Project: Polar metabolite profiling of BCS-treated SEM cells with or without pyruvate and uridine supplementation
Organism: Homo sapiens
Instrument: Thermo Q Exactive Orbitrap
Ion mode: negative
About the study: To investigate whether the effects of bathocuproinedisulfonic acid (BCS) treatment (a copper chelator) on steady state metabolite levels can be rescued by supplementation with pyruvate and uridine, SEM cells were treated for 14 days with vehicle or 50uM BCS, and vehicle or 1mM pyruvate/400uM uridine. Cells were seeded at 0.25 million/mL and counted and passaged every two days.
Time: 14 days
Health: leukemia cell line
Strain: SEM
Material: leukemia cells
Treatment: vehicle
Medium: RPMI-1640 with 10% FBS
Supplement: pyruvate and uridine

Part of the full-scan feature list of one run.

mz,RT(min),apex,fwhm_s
303.974,5.59,3.4e7,108
257.967,5.59,1.4e7,18
198.990,5.59,1.1e7,104
199.982,5.59,7.0e6,104
258.092,5.59,5.9e6,18
123.994,5.59,3.2e6,22
88.107,5.59,2.4e6,13
352.981,5.59,1.9e6,9
257.945,5.61,2.5e6,22
261.205,5.61,2.2e6,110
306.949,5.61,2.0e6,104
229.986,5.61,1.9e8,111
110.991,5.61,2.7e7,47
276.988,5.61,1.6e7,94
155.000,5.61,1.4e7,88
94.996,5.61,3.3e6,16
258.018,5.63,2.1e6,15
258.977,5.64,5.6e6,7
98.743,5.64,5.2e6,28
225.997,5.64,2.8e6,7
138.991,5.64,2.4e6,13
205.974,5.64,1.9e6,7
206.990,5.64,1.7e6,13
398.958,5.66,5.6e6,82
258.004,5.66,4.0e6,13
395.036,5.66,3.9e6,8
258.025,5.66,1.6e6,12
308.981,5.66,3.4e7,104
257.873,5.66,5.1e6,17
212.984,5.66,1.9e6,12
395.020,5.68,1.0e7,4
395.008,5.68,7.2e6,16
395.925,5.68,2.1e6,31
201.021,5.69,2.9e6,99
795.940,5.69,2.6e6,25
394.965,5.71,2.4e9,105
397.963,5.71,3.4e7,101
87.883,5.71,6.0e6,15
204.979,5.71,5.6e6,104
106.996,5.71,3.0e6,13
201.001,5.71,1.9e6,16
199.991,5.71,1.7e6,12
155.992,5.74,9.1e6,13
244.973,5.74,6.6e6,99
308.990,5.74,5.6e6,104
229.959,5.74,4.2e6,18
277.995,5.74,4.1e6,82
177.979,5.74,2.6e6,13
232.986,5.74,2.0e6,7
138.968,5.74,1.8e6,16
111.994,5.74,1.8e6,28
394.758,5.76,4.6e6,6
258.087,5.76,3.1e6,6
189.992,5.76,1.8e6,6
258.098,5.78,1.7e6,13
395.184,5.80,2.4e6,13
228.012,5.81,2.8e7,9
758.970,5.81,7.0e6,49
269.039,5.81,4.2e6,19
594.978,5.81,1.6e6,9
272.002,5.83,7.6e6,10
198.014,5.83,5.5e6,10
89.024,5.86,1.4e7,9
138.002,5.86,4.6e6,19
80.965,5.86,2.5e6,13
394.896,5.88,2.7e6,5
380.986,5.88,1.6e6,34
181.992,5.88,7.6e6,26
586.992,5.88,1.8e6,27
760.969,5.88,1.5e6,47
167.005,5.91,5.6e6,24
99.009,5.91,2.1e6,7
94.980,5.93,2.1e6,24
219.175,5.93,1.8e6,58
91.022,5.93,1.6e6,22
111.009,5.96,4.2e6,9
112.988,5.96,2.6e6,7
255.233,5.98,2.4e6,136
130.087,6.01,2.7e6,9
191.020,6.05,1.2e7,37
173.009,6.05,9.8e6,25
99.009,6.05,5.2e6,7
111.009,6.05,5.0e6,6
112.988,6.05,4.3e6,7
347.026,6.05,2.7e6,16
102.020,6.05,1.9e6,24
129.019,6.08,2.3e7,27
190.036,6.08,4.0e6,25
130.087,6.08,3.3e6,4
85.029,6.08,2.9e6,25
145.014,6.08,2.1e6,25
147.030,6.10,5.1e6,31
233.030,6.10,5.0e6,31
137.104,6.10,2.8e6,19
111.009,6.13,5.0e6,9
142.999,6.15,6.6e6,13
537.008,6.15,2.2e6,14
391.033,6.17,5.9e6,27
555.021,6.17,4.1e6,12
409.043,6.17,1.9e6,26
112.988,6.18,4.5e6,10
394.964,6.20,6.0e8,3
257.981,6.20,2.3e8,3
306.985,6.20,7.2e7,3
790.942,6.20,4.2e7,6
138.986,6.20,3.1e7,6
229.986,6.20,2.1e7,3
152.989,6.20,2.0e7,6
169.992,6.20,1.5e7,6
138.020,6.20,8.7e6,76
350.975,6.20,8.4e6,3
260.993,6.20,4.8e6,3
273.976,6.20,4.5e6,3
275.979,6.20,4.3e6,3
122.991,6.20,4.1e6,6
426.937,6.20,3.8e6,3
303.974,6.20,3.4e6,3
110.991,6.20,3.1e6,6
276.988,6.20,2.8e6,3
87.885,6.20,1.9e6,6
261.980,6.20,1.8e6,3
232.974,6.20,1.7e6,3
142.999,6.23,5.2e6,13
89.024,6.35,6.4e6,36
362.993,6.40,3.9e7,60
275.013,6.40,3.6e7,63
335.017,6.52,1.6e7,78
276.016,6.52,4.8e6,58
245.015,6.52,4.1e6,58
726.996,6.55,8.8e6,31
277.009,6.55,1.6e6,59
99.009,6.60,1.6e6,7
394.965,6.65,1.8e8,3
257.981,6.65,3.9e7,3
306.985,6.65,1.5e7,3
790.942,6.65,7.9e6,6
152.989,6.65,6.5e6,6
364.990,6.65,6.0e6,66
138.986,6.65,5.5e6,6
229.986,6.65,4.5e6,3
169.992,6.65,3.9e6,6
350.975,6.65,2.6e6,3
351.012,6.70,3.2e6,78
257.981,6.75,7.0e6,3
790.942,6.75,3.2e6,6
99.009,6.98,1.5e6,30
128.035,7.20,1.9e7,10
249.061,7.20,3.4e6,8
146.046,7.20,2.1e6,9
89.024,7.20,1.6e6,108
364.991,7.23,1.2e8,9
172.025,7.23,2.6e6,9
165.996,7.23,2.4e6,10
321.001,7.25,3.1e6,10
122.085,7.25,1.6e6,12
274.000,7.30,7.1e6,6
394.965,7.30,2.3e8,3
257.981,7.30,9.7e7,3
306.985,7.30,2.4e7,3
152.989,7.30,1.5e7,6
138.986,7.30,1.4e7,6
229.986,7.30,1.1e7,3
169.992,7.30,1.0e7,6
350.975,7.30,5.1e6,3
181.992,7.30,4.4e6,21
362.993,7.30,4.3e6,3
275.013,7.30,4.0e6,4
228.013,7.30,2.9e6,3
230.010,7.30,2.8e6,4
123.999,7.30,2.5e6,7
175.025,7.30,2.3e6,6
122.991,7.30,2.1e6,6
586.992,7.30,2.1e6,3
275.979,7.30,1.9e6,3
260.993,7.30,1.7e6,3
110.991,7.30,1.5e6,6
391.033,7.32,9.0e6,10
333.019,7.32,6.6e6,9
383.047,7.32,6.4e6,8
289.029,7.32,3.0e6,9
390.036,7.32,2.2e6,10
191.020,7.33,2.8e7,12
129.019,7.33,1.9e7,13
99.009,7.33,1.7e6,6
394.966,7.37,1.1e8,3
257.981,7.37,2.6e7,3
306.985,7.37,1.3e7,3
362.993,7.37,2.6e6,3
275.014,7.37,2.1e6,3
586.993,7.37,1.7e6,3
114.056,7.38,4.4e6,13
261.061,7.45,4.2e6,17
394.965,7.50,2.5e8,3
257.981,7.50,6.7e7,3
306.985,7.50,3.1e7,3
364.991,7.50,1.5e7,3
362.993,7.50,4.2e6,3
275.013,7.50,3.5e6,3
260.992,7.50,3.0e6,3
274.000,7.50,2.8e6,3
350.976,7.50,2.7e6,3
586.992,7.50,1.8e6,3
275.980,7.50,1.6e6,4
138.986,7.50,5.6e6,6
152.989,7.50,4.3e6,6
229.986,7.50,3.6e6,3
169.992,7.50,3.4e6,6
167.005,7.50,2.5e6,42
105.019,7.50,2.2e6,15
91.022,7.50,1.9e6,13
219.175,7.55,1.9e6,54
394.966,7.57,2.1e8,3
257.981,7.57,4.6e7,3
306.985,7.57,2.4e7,3
364.991,7.57,6.3e6,3
260.992,7.57,2.5e6,3
229.987,7.57,2.2e6,3
362.993,7.57,2.0e6,3
350.976,7.57,1.9e6,3
275.013,7.57,1.8e6,3
190.094,7.58,2.8e6,12
180.067,7.58,1.8e6,12
394.966,7.70,1.3e8,3
306.985,7.70,1.4e7,3
364.991,7.70,4.6e6,3
257.981,7.70,3.6e7,3
152.989,7.70,6.1e6,6
138.986,7.70,5.1e6,6
169.992,7.70,4.2e6,6
229.986,7.70,4.0e6,3
350.976,7.70,2.2e6,3
130.014,7.70,1.5e6,11
130.014,7.78,2.0e6,5
91.022,7.83,2.1e6,8
130.015,7.93,2.9e6,9
91.022,7.93,2.3e6,17
135.030,7.95,2.1e6,11
394.965,8.00,1.5e7,4
363.038,8.01,4.0e6,15
381.049,8.01,2.5e6,14
96.970,8.06,2.0e6,8
335.043,8.13,3.6e7,6
334.047,8.13,8.9e6,6
96.970,8.13,3.0e6,5
99.009,8.13,2.4e6,18
394.965,8.16,2.5e7,3
306.986,8.16,2.5e6,3
257.981,8.16,1.6e6,3
335.022,8.18,1.9e6,5
163.025,8.18,8.4e7,12
103.004,8.18,1.9e7,12
337.058,8.18,5.5e6,7
355.052,8.18,5.3e6,13
307.048,8.21,2.2e7,9
306.052,8.21,5.3e6,9
165.040,8.23,2.3e7,10
309.063,8.23,5.5e6,7
279.053,8.25,2.7e7,6
278.057,8.25,6.7e6,6
327.057,8.25,4.2e6,9
135.030,8.26,8.5e7,9
173.009,8.28,8.9e6,27
111.009,8.28,2.3e6,65
226.996,8.30,3.5e7,12
320.998,8.30,5.5e6,9
245.043,8.30,4.6e6,8
142.999,8.31,9.4e6,19
208.986,8.31,5.4e6,24
99.009,8.31,4.5e6,16
96.970,8.31,4.5e6,10
226.012,8.31,2.1e6,24
316.991,8.31,1.7e6,9
394.965,8.33,1.7e7,3
364.991,8.33,2.3e6,3
380.065,8.33,1.7e6,3
306.986,8.33,1.5e6,3
98.967,8.33,1.7e6,18
145.014,8.36,2.9e8,9
115.004,8.36,8.3e6,9
174.041,8.36,3.7e6,23
180.991,8.36,3.0e6,10
214.996,8.36,2.6e6,9
161.009,8.36,1.9e6,10
71.014,8.38,1.6e6,10
291.036,8.41,3.2e6,7
337.041,8.41,2.3e6,8
190.036,8.43,9.6e6,15
391.033,8.43,5.6e6,8
139.985,8.56,1.6e6,9
94.981,8.73,3.5e6,38
195.051,8.73,2.9e6,11
165.040,8.76,2.6e7,13
339.074,8.78,6.0e6,9
383.064,8.78,1.6e6,12
394.965,8.80,1.1e7,3
168.012,8.81,6.3e6,13
365.054,8.81,2.9e6,13
91.022,8.81,2.1e6,38
130.051,8.83,2.8e6,10
383.047,8.88,2.0e6,9
101.024,8.91,2.2e6,38
88.040,8.91,1.6e6,7
367.052,8.93,9.9e6,10
375.038,8.93,5.0e6,5
393.048,8.93,1.9e6,6
119.035,8.93,1.6e6,10
189.004,8.93,1.6e6,15
359.043,8.98,2.5e7,35
406.009,8.98,3.2e6,17
71.014,9.01,2.9e6,6
124.007,9.03,1.5e7,12
300.039,9.03,7.2e6,11
358.046,9.03,6.5e6,35
86.000,9.03,2.5e6,6
353.993,9.03,1.7e6,9
174.017,9.06,6.7e6,31
175.006,9.06,2.9e6,6
175.016,9.08,2.2e7,13
87.009,9.08,2.0e7,25
174.963,9.08,1.1e7,18
175.014,9.08,8.8e6,15
175.011,9.08,4.5e6,12
174.959,9.08,3.1e6,29
375.003,9.08,2.3e6,26
229.976,9.08,1.8e6,15
175.037,9.11,5.8e6,29
175.048,9.11,3.2e6,10
176.028,9.13,2.4e8,28
351.057,9.13,9.6e7,26
116.007,9.13,4.2e6,26
86.000,9.13,2.7e6,22
175.033,9.15,2.7e7,26
175.031,9.15,1.7e7,26
175.025,9.20,3.5e9,28
115.003,9.20,8.8e7,28
99.009,9.20,3.1e6,37
353.062,9.20,2.8e6,25
373.039,9.23,5.9e6,31
131.035,9.23,1.9e6,25
175.017,9.25,2.4e7,16
175.035,9.25,9.4e6,24
127.004,9.25,7.6e6,31
113.024,9.25,6.1e6,28
112.988,9.25,2.5e6,41
85.029,9.25,2.2e6,31
145.062,9.28,3.1e6,9
174.964,9.33,9.1e6,12
838.140,9.33,1.8e6,10
175.009,9.35,2.1e6,7
175.000,9.35,1.8e6,7
253.002,9.35,1.7e6,4
360.046,9.37,4.0e6,35
175.046,9.37,1.7e6,4
331.072,9.40,4.0e6,50
111.009,9.40,3.8e6,40
135.030,9.42,4.5e6,31
394.965,9.47,1.0e7,4
229.976,9.47,1.8e6,7
406.009,9.49,3.5e6,6
375.038,9.50,4.0e6,18
393.048,9.50,2.6e6,16
573.031,9.50,1.9e6,8
182.009,9.50,1.6e6,10
309.019,9.50,1.5e6,9
391.033,9.50,1.5e6,22
396.998,9.52,1.5e6,9
385.062,9.55,4.0e6,41
91.022,9.55,2.1e6,6
94.980,9.60,2.9e6,4
146.046,9.67,6.5e7,10
128.035,9.67,9.1e6,10
147.049,9.67,3.9e6,10
91.022,9.67,1.9e6,6
152.060,9.67,1.7e6,10
277.943,9.69,3.7e6,10
214.048,9.70,1.7e6,10
99.009,9.72,1.6e6,12
174.041,9.80,1.1e7,10
91.022,9.80,2.0e6,4
96.969,9.82,5.0e6,7
244.059,9.82,2.6e6,12
182.059,9.84,4.2e6,12
132.030,9.84,2.5e6,10
137.041,9.84,1.6e6,10
91.022,9.89,2.1e6,10
111.009,9.92,2.2e6,4
75.009,9.92,2.0e6,25
503.054,9.99,2.2e7,12
304.061,9.99,8.0e6,10
506.058,9.99,4.0e6,10
91.022,10.02,2.2e6,6
101.024,10.07,2.0e6,4
111.009,10.09,4.7e6,10
419.068,10.09,3.6e6,16
401.057,10.11,4.7e6,18
383.047,10.11,3.0e6,18
87.009,10.12,9.1e6,4
99.009,10.12,3.4e6,16
101.024,10.12,2.3e6,4
85.029,10.12,2.0e6,13
